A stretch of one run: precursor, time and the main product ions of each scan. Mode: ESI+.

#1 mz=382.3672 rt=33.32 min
(323.370,0.024);(350.396,0.025);(354.428,1.000);(355.396,0.021);(364.381,0.110);(365.326,0.016)

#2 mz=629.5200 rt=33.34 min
(363.310,0.047);(364.293,0.019);(389.388,0.019);(475.475,0.170);(476.460,0.225);(501.483,0.035);(518.466,1.000);(519.448,0.019);(558.536,0.031);(615.611,0.054)

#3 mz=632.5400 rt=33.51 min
(364.326,0.044);(475.495,0.031);(476.510,0.163);(477.498,0.217);(478.504,0.096);(518.527,0.206);(519.538,1.000);(520.492,0.966);(616.627,0.029);(617.614,0.030)

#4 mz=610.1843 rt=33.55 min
(149.045,0.153);(221.084,0.243);(239.094,0.168);(281.051,0.124);(285.009,0.278);(299.061,0.224);(355.069,1.000);(400.984,0.098);(415.036,0.097);(418.995,0.070)

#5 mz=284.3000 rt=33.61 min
(179.137,0.078);(214.268,0.067);(223.230,0.147);(224.277,0.477);(226.288,0.072);(238.255,0.229);(248.260,0.136);(255.289,0.105);(266.214,1.000);(267.260,0.520)

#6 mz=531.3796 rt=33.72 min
(419.267,0.090);(471.565,0.033);(473.375,0.047);(475.281,1.000);(475.966,0.049);(487.459,0.029);(489.433,0.064);(512.802,0.023);(513.528,0.162);(514.305,0.036)

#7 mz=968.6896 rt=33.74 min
(111.044,0.030);(133.086,0.011);(171.138,0.235);(199.169,0.061);(227.200,1.000);(255.231,0.070);(283.263,0.248)

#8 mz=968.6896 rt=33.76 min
(227.166,1.000);(228.199,0.035);(255.203,0.127);(283.266,0.524);(495.475,0.031);(843.781,0.031);(899.813,0.088);(933.802,0.040);(950.562,0.081);(951.810,0.201)

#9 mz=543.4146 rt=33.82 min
(123.117,0.426);(124.120,0.318);(284.267,0.079);(340.321,0.317);(341.324,1.000);(342.327,0.983);(343.330,0.788);(431.234,0.242);(431.337,0.080);(487.297,0.353)

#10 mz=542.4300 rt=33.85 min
(123.117,0.333);(124.120,0.181);(284.266,0.048);(285.270,0.033);(301.293,0.042);(340.321,0.339);(341.324,0.622);(342.327,0.604);(368.342,0.036);(542.430,1.000)

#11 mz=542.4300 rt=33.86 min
(284.290,0.048);(300.336,0.026);(301.362,0.036);(340.375,0.503);(341.357,1.000);(342.349,0.691);(367.370,0.030);(424.457,0.030);(524.544,0.046);(525.419,0.045)

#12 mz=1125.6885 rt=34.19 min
(404.478,0.640);(1017.965,0.531);(1025.903,0.350);(1066.059,0.574);(1075.388,0.546);(1076.444,0.422);(1077.064,1.000);(1093.911,0.366);(1107.598,0.350);(1109.973,0.475)

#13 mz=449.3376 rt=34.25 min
(123.052,0.058);(375.463,0.047);(389.441,0.181);(391.288,0.093);(393.342,0.048);(403.371,0.049);(405.470,0.035);(417.397,0.135);(431.462,1.000);(432.377,0.050)

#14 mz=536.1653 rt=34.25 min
(149.045,0.497);(167.055,0.153);(221.084,0.095);(223.063,0.099);(281.051,0.581);(299.062,1.000);(341.018,0.085);(344.976,0.207);(359.029,0.158);(415.036,0.466)

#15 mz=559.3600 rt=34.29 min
(447.428,0.089);(499.300,0.080);(501.522,0.119);(502.422,0.217);(503.381,1.000);(523.330,0.083);(531.324,0.088);(540.521,0.113);(541.555,0.497);(542.481,0.145)

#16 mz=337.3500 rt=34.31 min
(109.089,0.096);(123.128,0.085);(137.113,0.095);(151.110,0.127);(165.176,0.086);(179.123,0.090);(277.271,0.077);(301.323,0.122);(319.323,1.000);(320.258,0.170)

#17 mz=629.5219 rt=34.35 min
(363.274,0.019);(431.336,0.180);(461.334,0.026);(475.399,0.074);(487.398,0.024);(517.397,0.370);(543.461,0.075);(557.477,0.010);(614.498,0.018);(629.521,1.000)

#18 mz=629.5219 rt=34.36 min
(364.377,0.031);(431.455,0.202);(461.424,0.054);(475.541,0.053);(487.500,0.078);(517.495,1.000);(518.466,0.023);(543.587,0.157);(573.657,0.015);(599.575,0.020)

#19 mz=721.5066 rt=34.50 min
(133.086,0.066);(184.073,1.000);(185.076,0.116);(227.198,0.043);(497.306,0.083);(551.327,0.106);(609.443,0.097);(627.072,0.041);(634.252,0.043);(677.779,0.046)

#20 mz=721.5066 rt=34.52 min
(184.075,0.259);(571.506,0.435);(609.581,0.378);(660.905,0.292);(661.620,0.470);(663.649,0.487);(689.716,0.329);(702.763,0.348);(703.614,1.000);(704.571,0.384)

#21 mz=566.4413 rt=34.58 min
(311.307,0.143);(369.387,0.325);(506.518,0.259);(508.548,0.226);(511.442,0.181);(530.591,0.118);(531.488,0.135);(534.374,0.135);(548.552,1.000);(549.526,0.666)

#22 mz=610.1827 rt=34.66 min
(149.045,0.184);(221.084,0.264);(239.094,0.188);(281.051,0.146);(285.009,0.351);(299.061,0.248);(355.069,1.000);(400.984,0.119);(415.036,0.096);(418.995,0.090)

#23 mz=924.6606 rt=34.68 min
(111.044,0.027);(133.086,0.011);(171.138,0.166);(199.169,0.056);(227.200,1.000);(255.231,0.050);(283.263,0.175)

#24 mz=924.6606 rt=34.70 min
(199.170,0.024);(227.171,1.000);(255.285,0.110);(283.235,0.343);(443.390,0.016);(487.450,0.016);(890.059,0.032);(906.772,0.039);(907.668,0.179);(924.670,0.053)

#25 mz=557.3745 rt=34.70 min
(239.083,0.110);(295.146,0.329);(333.125,0.029);(389.188,0.271);(403.354,0.016);(444.346,0.011);(445.250,1.000);(445.374,0.012);(501.312,0.283);(557.376,0.022)

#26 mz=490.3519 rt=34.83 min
(329.227,0.140);(430.300,0.036);(431.474,0.066);(434.472,0.029);(454.223,0.039);(455.330,0.279);(458.493,0.035);(462.391,0.026);(471.741,0.111);(473.384,1.000)

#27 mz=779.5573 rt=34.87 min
(629.557,0.234);(681.621,0.239);(705.677,0.249);(716.543,0.192);(719.494,0.347);(721.759,0.374);(735.727,0.188);(743.770,0.250);(761.647,1.000);(762.620,0.290)

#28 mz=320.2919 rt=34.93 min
(109.090,0.122);(151.194,0.199);(164.123,0.249);(179.203,0.128);(236.214,0.140);(264.198,0.218);(276.244,0.167);(301.370,0.245);(302.237,1.000);(303.105,0.640)

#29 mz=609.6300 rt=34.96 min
(149.045,0.085);(221.084,0.235);(239.094,0.100);(281.050,0.105);(285.009,0.168);(299.062,0.143);(355.069,1.000);(415.037,0.125);(553.304,0.234);(591.360,0.096)

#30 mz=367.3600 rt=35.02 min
(111.093,0.075);(123.108,0.107);(137.113,0.139);(181.125,0.058);(291.333,0.064);(309.320,0.123);(311.281,0.214);(331.361,0.180);(339.401,0.091);(349.402,1.000)

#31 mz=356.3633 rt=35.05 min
(268.014,0.119);(269.028,0.140);(295.344,0.087);(296.303,0.213);(300.309,0.179);(310.331,0.088);(311.266,0.050);(326.398,0.050);(338.335,1.000);(339.242,0.304)

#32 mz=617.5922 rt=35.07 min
(95.086,0.026);(99.044,0.036);(109.101,0.033);(133.086,0.087);(155.070,0.032);(199.168,0.036);(227.200,0.933);(255.231,1.000);(256.233,0.021);(283.263,0.048)

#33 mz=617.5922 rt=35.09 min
(227.211,0.922);(228.253,0.090);(255.257,1.000);(320.330,0.208);(487.296,0.096);(557.363,0.200);(559.555,0.187);(561.478,0.092);(599.595,0.448);(600.452,0.515)

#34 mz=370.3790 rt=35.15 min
(129.035,0.027);(147.094,0.023);(241.080,0.052);(245.160,0.036);(259.138,0.143);(287.319,0.026);(335.315,0.039);(353.353,0.228);(355.097,1.000);(356.140,0.024)

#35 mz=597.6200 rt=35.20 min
(251.124,0.086);(298.356,0.539);(299.359,0.982);(300.343,0.561);(341.181,0.108);(487.380,0.252);(489.411,0.365);(505.392,0.364);(579.489,1.000);(580.565,0.171)

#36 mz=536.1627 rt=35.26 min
(149.045,0.489);(167.055,0.161);(221.084,0.100);(223.063,0.099);(281.051,0.597);(299.062,1.000);(341.018,0.074);(344.976,0.206);(359.028,0.155);(415.036,0.432)

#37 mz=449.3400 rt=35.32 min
(123.116,0.051);(389.349,0.112);(391.357,0.059);(393.343,0.054);(413.425,0.074);(417.493,0.090);(419.463,0.263);(420.480,0.049);(431.447,1.000);(432.383,0.091)

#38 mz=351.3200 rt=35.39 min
(123.044,0.046);(137.105,0.044);(165.140,0.059);(207.144,0.057);(253.241,0.048);(267.218,0.077);(295.276,0.045);(305.318,0.120);(315.280,0.093);(333.313,1.000)

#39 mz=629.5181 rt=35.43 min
(363.274,0.017);(431.336,0.196);(461.334,0.032);(475.398,0.067);(487.398,0.029);(500.406,0.009);(517.397,0.391);(543.460,0.084);(614.498,0.020);(629.521,1.000)

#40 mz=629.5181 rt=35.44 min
(364.387,0.032);(431.368,0.191);(461.382,0.047);(475.454,0.041);(487.460,0.081);(517.419,1.000);(518.212,0.037);(543.475,0.146);(611.463,0.027);(612.595,0.024)

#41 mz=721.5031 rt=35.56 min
(107.085,0.043);(109.101,0.045);(184.073,1.000);(185.076,0.080);(213.147,0.134);(309.278,0.181);(310.283,0.111);(369.351,0.063);(496.305,0.153);(497.304,0.091)

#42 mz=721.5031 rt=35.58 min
(309.201,0.239);(353.179,0.318);(606.769,0.337);(608.567,0.264);(609.585,0.220);(661.593,0.333);(663.621,0.338);(702.820,0.385);(703.615,1.000);(704.512,0.382)

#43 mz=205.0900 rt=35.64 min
(95.126,0.139);(120.085,0.106);(135.112,0.433);(147.072,0.696);(149.129,0.771);(161.985,0.172);(163.205,0.569);(177.138,0.359);(187.182,1.000);(194.968,0.143)

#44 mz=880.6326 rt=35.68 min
(111.044,0.026);(171.138,0.115);(199.169,0.028);(227.200,1.000);(255.231,0.030);(283.263,0.113)

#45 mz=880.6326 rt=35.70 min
(199.174,0.019);(227.133,1.000);(227.973,0.024);(255.276,0.025);(283.321,0.182);(513.418,0.017);(793.600,0.029);(861.895,0.017);(862.805,0.052);(863.691,0.159)

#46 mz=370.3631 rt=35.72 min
(95.085,0.052);(97.101,0.037);(102.091,0.026);(109.101,0.046);(314.341,0.131);(324.326,0.097);(325.329,0.070);(340.357,0.061);(352.357,1.000);(370.367,0.228)

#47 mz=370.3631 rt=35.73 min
(110.142,0.015);(123.158,0.014);(334.405,0.045);(340.402,0.025);(352.402,1.000);(353.311,0.060)

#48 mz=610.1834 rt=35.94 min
(149.045,0.170);(221.084,0.246);(239.094,0.160);(281.051,0.116);(285.009,0.270);(299.061,0.209);(355.069,1.000);(400.984,0.103);(415.036,0.109);(418.995,0.075)

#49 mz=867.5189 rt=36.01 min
(227.235,0.162);(255.291,0.165);(283.211,0.199);(385.361,1.000);(483.480,0.136);(682.637,0.139);(695.736,0.310);(782.809,0.255);(849.637,0.964);(850.821,0.220)

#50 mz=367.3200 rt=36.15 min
(137.160,0.084);(191.186,0.083);(269.274,0.089);(283.343,0.085);(309.361,0.086);(311.239,0.118);(331.342,0.298);(335.384,0.100);(339.409,0.088);(349.380,1.000)

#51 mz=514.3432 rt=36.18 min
(308.231,0.010);(402.297,0.163);(458.349,1.000);(459.106,0.038);(496.524,0.030);(497.439,0.042)

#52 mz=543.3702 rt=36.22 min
(417.272,0.090);(483.355,0.220);(485.261,0.202);(487.414,0.406);(498.404,0.114);(499.446,0.096);(508.476,0.137);(524.769,0.329);(525.469,1.000);(526.340,0.257)

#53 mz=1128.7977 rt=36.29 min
(227.242,0.162);(255.180,1.000);(299.305,0.036);(359.334,0.045);(387.282,0.084);(487.492,0.056);(559.507,0.038);(857.790,0.031);(1110.542,0.047);(1111.848,0.373)

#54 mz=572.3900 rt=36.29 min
(123.117,0.023);(286.310,0.066);(348.109,0.023);(403.164,0.032);(404.170,0.050);(458.280,0.111);(459.227,0.039);(460.231,0.081);(514.343,1.000);(516.292,0.054)

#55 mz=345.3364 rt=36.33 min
(93.040,0.599);(137.042,0.063);(191.117,0.072);(201.163,0.087);(247.219,0.062);(255.132,0.062);(271.226,0.192);(289.295,0.087);(327.296,1.000);(328.265,0.168)

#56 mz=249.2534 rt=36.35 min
(118.124,0.336);(132.154,1.000);(151.131,0.014);(189.234,0.015);(203.154,0.013);(213.228,0.025);(231.208,0.128)

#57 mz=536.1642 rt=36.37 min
(149.045,0.495);(167.055,0.159);(221.084,0.114);(223.063,0.104);(281.051,0.555);(299.062,1.000);(341.017,0.077);(344.976,0.203);(359.028,0.161);(415.036,0.444)

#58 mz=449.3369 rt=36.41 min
(389.301,0.111);(391.385,0.103);(403.375,0.049);(413.447,0.078);(417.480,0.094);(419.441,0.453);(430.661,0.046);(431.459,1.000);(432.395,0.105);(433.155,0.057)

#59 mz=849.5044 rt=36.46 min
(293.299,0.121);(311.281,0.182);(385.298,1.000);(465.420,0.087);(695.616,0.093);(751.694,0.088);(775.587,0.150);(789.778,0.092);(831.757,0.788);(832.626,0.092)

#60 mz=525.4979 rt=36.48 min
(255.173,0.159);(393.410,0.097);(451.381,0.104);(465.295,0.296);(467.546,0.140);(469.511,0.154);(493.505,0.112);(507.452,1.000);(508.407,0.234);(509.113,0.284)

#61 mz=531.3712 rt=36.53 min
(221.137,0.091);(457.322,0.220);(471.378,0.154);(473.495,0.187);(475.354,0.541);(485.505,0.157);(486.467,0.256);(495.571,0.100);(512.561,0.278);(513.569,1.000)

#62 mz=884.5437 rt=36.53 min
(114.904,0.067);(126.980,0.062);(184.072,0.218);(227.200,1.000);(283.263,0.087);(323.353,0.068);(361.180,0.100);(462.491,0.062);(492.407,0.066);(797.520,0.102)

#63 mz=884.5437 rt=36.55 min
(227.197,0.229);(283.258,0.141);(624.676,0.718);(772.528,0.192);(797.712,0.434);(824.735,0.178);(839.972,0.140);(852.766,0.139);(866.736,1.000);(867.696,0.507)

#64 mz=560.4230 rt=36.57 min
(442.408,0.200);(473.442,0.595);(498.459,0.134);(500.275,0.182);(502.490,0.247);(504.418,0.182);(515.449,0.138);(541.565,0.574);(542.547,1.000);(543.489,0.540)

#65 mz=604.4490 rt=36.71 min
(132.084,1.000);(492.546,0.164);(544.448,0.161);(545.511,0.198);(546.638,0.261);(568.608,0.196);(572.647,0.174);(585.715,0.217);(586.623,0.770);(587.520,0.504)

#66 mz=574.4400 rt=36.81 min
(227.268,0.144);(255.248,0.203);(473.495,0.236);(515.401,0.226);(516.446,1.000);(517.457,0.144);(518.493,0.125);(555.629,0.211);(556.514,0.359);(565.490,0.131)

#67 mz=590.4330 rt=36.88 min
(527.555,0.056);(530.585,0.106);(531.516,0.059);(532.571,0.086);(533.704,0.061);(545.539,0.052);(558.665,0.060);(571.697,0.061);(572.576,0.484);(573.515,1.000)

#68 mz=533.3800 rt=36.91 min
(457.445,0.032);(459.492,0.030);(473.383,0.506);(474.353,1.000);(475.382,0.098);(477.435,0.034);(501.517,0.039);(514.661,0.062);(515.520,0.397);(516.458,0.080)

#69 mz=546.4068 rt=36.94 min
(123.080,0.111);(133.086,0.166);(165.091,0.110);(307.109,0.076);(361.192,0.879);(363.172,0.286);(364.175,0.440);(417.255,1.000);(420.239,0.139);(473.316,0.322)

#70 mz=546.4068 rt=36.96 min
(472.433,0.039);(473.372,1.000);(476.462,0.040);(489.359,0.046);(490.429,0.185);(510.556,0.027);(514.496,0.028);(527.584,0.157);(528.547,0.324);(529.434,0.472)

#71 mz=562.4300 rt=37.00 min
(329.122,0.069);(467.180,1.000);(474.480,0.098);(475.508,0.141);(476.485,0.066);(502.422,0.089);(526.638,0.072);(543.647,0.197);(544.560,0.607);(545.554,0.130)

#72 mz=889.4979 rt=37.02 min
(407.314,0.029);(487.321,0.103);(505.309,1.000);(506.032,0.041);(871.628,0.294);(872.737,0.013)

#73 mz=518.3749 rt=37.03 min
(203.107,0.013);(245.154,0.012);(273.149,0.033);(291.159,0.017);(305.130,0.014);(361.192,0.611);(417.255,1.000);(473.317,0.510)

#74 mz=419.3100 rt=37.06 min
(123.117,0.052);(149.023,0.114);(306.134,0.080);(307.135,0.109);(362.196,0.359);(362.339,0.063);(363.199,1.000);(401.342,0.049);(401.384,0.055);(402.373,0.086)

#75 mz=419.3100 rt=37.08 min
(127.116,0.247);(149.080,0.046);(167.085,0.049);(275.127,0.344);(293.215,0.241);(361.348,0.062);(362.276,0.372);(363.263,1.000);(401.437,0.275);(402.484,0.108)

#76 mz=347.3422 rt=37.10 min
(149.117,0.094);(161.158,0.115);(179.144,0.099);(193.163,0.093);(203.175,0.085);(221.204,0.147);(263.294,0.095);(291.218,0.102);(329.327,1.000);(330.211,0.111)

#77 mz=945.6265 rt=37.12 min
(249.007,0.012);(305.121,0.013);(361.202,0.258);(362.098,0.011);(417.320,0.296);(473.374,1.000);(474.344,0.015);(860.794,0.011);(885.729,0.011);(927.580,0.031)

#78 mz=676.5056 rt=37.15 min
(144.072,0.236);(204.040,0.387);(312.304,0.386);(365.412,0.404);(595.521,0.391);(616.608,0.270);(620.480,0.226);(627.404,0.509);(658.497,1.000);(659.473,0.459)

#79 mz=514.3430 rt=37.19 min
(308.249,0.012);(402.295,0.161);(441.390,0.013);(458.353,1.000);(497.407,0.011)

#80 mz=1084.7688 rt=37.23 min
(227.133,0.381);(255.196,1.000);(256.015,0.030);(299.254,0.038);(387.226,0.031);(515.512,0.034);(531.428,0.030);(559.516,0.043);(1066.860,0.028);(1067.818,0.220)

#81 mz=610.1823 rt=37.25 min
(149.045,0.446);(221.084,0.485);(239.094,0.319);(281.051,0.254);(285.009,0.938);(299.061,0.491);(344.976,0.159);(355.069,1.000);(400.984,0.225);(418.995,0.170)

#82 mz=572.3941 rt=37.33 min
(96.966,0.014);(100.112,0.040);(109.101,0.015);(123.079,0.016);(133.085,0.019);(154.120,0.026);(286.310,0.018);(402.217,0.050);(458.281,0.251);(514.343,1.000)

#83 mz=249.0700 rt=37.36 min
(118.098,0.240);(132.115,1.000);(137.162,0.015);(165.089,0.015);(171.140,0.024);(189.188,0.017);(191.166,0.016);(193.135,0.014);(221.169,0.027);(231.211,0.127)

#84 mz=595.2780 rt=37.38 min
(322.069,0.203);(449.545,0.012);(507.521,0.012);(519.690,0.015);(535.556,0.031);(537.308,0.033);(539.412,0.027);(559.632,0.013);(576.686,0.113);(578.180,1.000)

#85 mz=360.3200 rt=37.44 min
(303.211,0.019);(305.132,1.000);(306.269,0.013);(325.214,0.025);(329.147,0.012);(342.345,0.062);(343.243,0.065)

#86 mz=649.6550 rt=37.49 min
(312.375,0.349);(338.381,1.000);(339.356,0.039);(575.540,0.038);(589.596,0.057);(590.609,0.023);(593.553,0.055);(617.734,0.025);(631.653,0.126);(632.571,0.047)

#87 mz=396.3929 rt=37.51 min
(123.138,0.060);(308.239,0.044);(322.248,0.054);(323.305,0.051);(337.367,0.135);(338.327,0.132);(351.704,0.082);(354.300,0.063);(378.371,1.000);(379.394,0.213)

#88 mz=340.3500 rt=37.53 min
(227.194,0.035);(256.235,0.033);(270.304,0.033);(282.286,0.192);(303.323,0.039);(304.340,0.252);(305.316,0.463);(322.357,0.484);(323.338,1.000);(340.353,0.216)

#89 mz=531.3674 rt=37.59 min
(95.086,0.432);(109.101,0.612);(121.101,0.370);(123.117,0.430);(151.147,0.425);(192.791,0.327);(347.175,1.000);(403.235,0.570);(410.277,0.340);(479.306,0.334)

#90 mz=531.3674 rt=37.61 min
(399.362,0.106);(418.437,0.205);(419.413,0.151);(459.300,0.178);(471.372,0.192);(473.405,0.193);(475.301,0.720);(512.699,0.201);(513.480,1.000);(514.402,0.116)

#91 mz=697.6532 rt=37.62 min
(323.393,0.122);(369.382,0.150);(381.317,0.111);(599.662,0.927);(600.602,0.228);(637.759,0.202);(638.668,0.104);(639.626,0.218);(679.596,1.000);(680.654,0.512)

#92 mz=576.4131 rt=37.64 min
(309.311,0.105);(515.398,0.143);(516.409,0.210);(518.491,0.195);(519.473,0.147);(533.436,0.109);(541.420,0.119);(557.659,0.407);(558.555,1.000);(559.446,0.497)

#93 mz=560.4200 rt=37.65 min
(119.901,0.028);(123.118,0.033);(138.128,0.051);(164.005,0.032);(195.093,0.027);(363.273,0.036);(397.371,0.048);(420.845,0.027);(499.313,0.118);(517.325,1.000)

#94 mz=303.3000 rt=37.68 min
(121.088,0.399);(135.110,1.000);(149.153,0.920);(163.173,0.697);(177.207,0.615);(191.218,0.430);(205.222,0.382);(219.247,0.465);(233.246,0.385);(247.263,0.495)

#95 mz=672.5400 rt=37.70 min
(475.424,0.402);(500.441,0.028);(501.460,0.059);(518.447,0.027);(560.457,1.000);(612.588,0.203);(613.630,0.032);(654.490,0.030);(655.596,0.037);(657.575,0.027)

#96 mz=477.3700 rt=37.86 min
(209.198,0.054);(401.350,0.056);(403.127,0.081);(405.419,0.123);(417.398,0.093);(419.394,0.066);(421.342,0.236);(445.483,0.170);(459.479,1.000);(460.394,0.291)

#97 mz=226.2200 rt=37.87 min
(141.136,0.049);(150.164,0.097);(156.171,0.040);(166.083,0.270);(167.161,0.435);(168.198,0.056);(170.207,0.039);(191.213,0.428);(208.139,0.288);(209.207,1.000)

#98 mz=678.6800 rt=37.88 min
(338.388,0.307);(339.370,1.000);(340.346,0.712);(620.718,0.049);(622.581,0.038);(629.466,0.046);(643.556,0.037);(660.718,0.141);(661.583,0.541);(662.574,0.048)

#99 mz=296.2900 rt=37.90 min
(97.043,0.392);(125.157,0.266);(177.177,0.386);(179.233,0.311);(198.231,0.256);(212.199,0.308);(226.212,0.278);(240.260,0.416);(254.321,0.237);(278.242,1.000)

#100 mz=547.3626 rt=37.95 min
(435.495,0.061);(473.538,0.082);(487.368,0.162);(489.504,0.156);(491.372,0.113);(503.447,0.065);(515.501,0.079);(528.559,0.216);(529.592,1.000);(530.521,0.325)

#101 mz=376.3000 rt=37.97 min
(151.162,0.065);(233.129,0.068);(259.191,0.074);(288.239,0.069);(320.358,0.148);(330.343,0.078);(340.407,0.071);(341.320,0.262);(358.412,1.000);(359.293,0.699)

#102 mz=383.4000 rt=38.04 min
(285.340,0.500);(295.265,0.075);(311.387,0.216);(323.357,0.136);(327.281,0.081);(347.378,0.088);(351.430,0.868);(355.352,0.189);(365.376,1.000);(366.369,0.126)

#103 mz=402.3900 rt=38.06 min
(97.064,0.165);(115.004,1.000);(191.175,0.140);(283.306,0.101);(325.327,0.094);(330.317,0.118);(344.348,0.108);(358.277,0.140);(384.359,0.508);(385.270,0.376)

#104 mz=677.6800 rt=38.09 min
(322.401,0.030);(338.375,0.531);(339.403,1.000);(340.407,0.461);(603.554,0.015);(617.554,0.022);(619.698,0.024);(621.624,0.019);(659.573,0.077);(660.570,0.030)

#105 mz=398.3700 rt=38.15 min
(97.101,0.069);(111.044,0.074);(128.070,0.206);(142.086,0.140);(310.307,0.054);(338.375,0.046);(350.377,0.065);(352.352,0.057);(368.388,0.411);(380.388,1.000)

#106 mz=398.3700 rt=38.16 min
(299.230,0.046);(324.393,0.040);(340.358,0.053);(350.417,0.070);(352.385,0.084);(356.309,0.052);(363.389,0.040);(368.410,0.198);(380.429,1.000);(381.420,0.219)

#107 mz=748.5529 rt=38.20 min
(184.125,0.039);(199.155,0.029);(227.155,1.000);(228.017,0.017);(255.270,0.041);(531.355,0.014);(563.600,0.021);(688.707,0.022);(730.675,0.116);(731.625,0.689)

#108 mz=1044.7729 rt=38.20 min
(95.085,0.011);(133.086,0.020);(227.200,1.000);(228.204,0.014);(255.231,0.999);(256.235,0.013);(271.227,0.011)

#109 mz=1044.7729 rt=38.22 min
(227.158,0.513);(255.211,1.000);(256.094,0.051);(271.275,0.033);(299.299,0.061);(359.230,0.072);(387.415,0.054);(801.784,0.025);(1027.004,0.066);(1027.880,0.188)

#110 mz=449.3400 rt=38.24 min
(140.070,0.061);(389.371,0.097);(391.391,0.093);(392.372,0.056);(393.361,0.088);(403.472,0.056);(413.465,0.073);(419.430,0.149);(431.431,1.000);(432.408,0.103)

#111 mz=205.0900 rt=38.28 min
(97.048,0.071);(107.059,0.132);(123.051,0.274);(130.131,0.069);(135.157,0.542);(145.120,0.085);(146.910,0.309);(149.143,0.524);(163.796,0.101);(187.181,1.000)

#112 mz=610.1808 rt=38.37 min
(149.045,0.431);(221.084,0.521);(239.094,0.313);(281.051,0.265);(285.009,0.945);(299.061,0.457);(344.976,0.150);(355.069,1.000);(400.984,0.230);(418.995,0.177)

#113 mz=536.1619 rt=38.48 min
(149.045,0.513);(167.055,0.165);(221.084,0.105);(223.063,0.107);(281.051,0.578);(299.061,1.000);(341.017,0.081);(344.976,0.213);(359.028,0.169);(415.036,0.466)

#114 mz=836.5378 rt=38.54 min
(184.141,0.039);(629.738,0.063);(651.670,1.000);(738.719,0.060);(748.644,0.062);(749.728,0.153);(777.784,0.123);(804.690,0.061);(818.743,0.070);(819.536,0.067)

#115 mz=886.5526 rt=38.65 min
(485.378,0.721);(509.280,0.436);(626.744,1.000);(701.663,0.406);(799.642,0.289);(826.812,0.337);(827.632,0.391);(850.953,0.349);(868.589,0.935);(869.651,0.434)

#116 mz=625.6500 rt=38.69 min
(312.332,0.631);(313.336,1.000);(314.294,0.583);(341.364,0.049);(551.335,0.045);(565.498,0.069);(567.422,0.033);(569.451,0.063);(607.516,0.149);(608.442,0.052)

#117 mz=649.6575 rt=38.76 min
(184.136,0.046);(312.356,1.000);(338.351,0.115);(589.425,0.146);(591.494,0.072);(593.462,0.049);(613.515,0.045);(617.656,0.065);(631.586,0.380);(632.645,0.112)

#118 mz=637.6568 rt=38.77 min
(163.074,0.063);(337.021,0.056);(391.367,0.055);(393.086,0.178);(405.379,0.035);(430.221,0.040);(431.224,0.054);(469.116,0.038);(525.180,0.375);(581.241,1.000)

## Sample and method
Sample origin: Homo sapiens
MS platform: LTQ Orbitrap Velos
This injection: time: 24 h; treatment: mock infection (control); material: primary lung fibroblasts; method: lipidomics LC-MS/MS, HSST3 column, positive mode
Title: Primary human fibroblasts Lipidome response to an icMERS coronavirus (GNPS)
